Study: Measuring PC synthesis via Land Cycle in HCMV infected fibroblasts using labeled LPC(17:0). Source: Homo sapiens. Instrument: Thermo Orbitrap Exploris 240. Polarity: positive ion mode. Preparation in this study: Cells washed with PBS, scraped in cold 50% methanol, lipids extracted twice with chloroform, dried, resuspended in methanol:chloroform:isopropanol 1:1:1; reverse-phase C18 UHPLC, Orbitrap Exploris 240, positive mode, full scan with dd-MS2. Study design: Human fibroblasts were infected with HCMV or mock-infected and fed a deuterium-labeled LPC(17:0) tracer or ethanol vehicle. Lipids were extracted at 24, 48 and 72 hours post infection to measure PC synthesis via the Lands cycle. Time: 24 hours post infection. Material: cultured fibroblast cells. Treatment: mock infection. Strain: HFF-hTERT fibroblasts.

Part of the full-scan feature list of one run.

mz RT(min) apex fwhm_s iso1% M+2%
498.9014 21.95 2.0e5 10 - -
566.8887 21.95 1.8e5 10 10 -
429.2402 21.95 1.5e5 18 - -
634.8762 21.95 1.3e5 10 - -
692.8345 21.95 8.0e4 10 - -
760.8217 21.95 6.8e4 10 - -
420.8850 21.95 6.3e4 14 - -
624.8476 21.95 6.2e4 12 - -
608.8770 21.95 6.0e4 11 - -
702.8634 21.96 1.9e5 9 12 -
770.8505 21.96 1.4e5 10 - -
362.9263 21.96 9.9e4 12 - -
838.8375 21.97 1.1e5 8 17 -
288.9219 22.00 1.0e5 25 - -
379.1307 22.03 1.9e5 19 - -
513.8429 22.14 1.8e5 8 9 -
410.7880 22.14 1.3e5 7 - -
790.5592 22.18 8.4e4 26 51 21
285.2981 22.32 9.7e4 16 - -
513.8429 22.48 2.6e5 3 11 -
471.7958 22.48 7.5e4 3 - -
453.7852 22.48 5.7e4 4 - -
318.7921 22.58 8.9e4 5 - -
363.7898 22.58 8.6e4 7 - -
379.0138 22.64 1.1e5 4 - -
350.9824 22.64 6.1e4 5 - -
209.1172 22.82 9.6e4 12 - -
209.1172 23.07 8.9e4 14 - -
209.1172 23.59 7.9e4 63 - -
214.9176 23.62 7.4e4 81 - -
282.9049 23.63 6.7e4 86 - -
350.8924 23.84 6.9e4 66 - -
288.9219 23.97 1.1e5 206 - -
209.1171 24.91 7.5e4 4 - -
209.1171 25.43 8.2e4 20 - -
371.1012 25.58 1.4e5 145 11 -
274.2740 26.47 1.2e5 14 20 -
485.2725 26.48 8.9e4 12 20 -
299.0616 26.48 6.3e4 20 - -
277.1797 26.51 8.5e4 22 - -
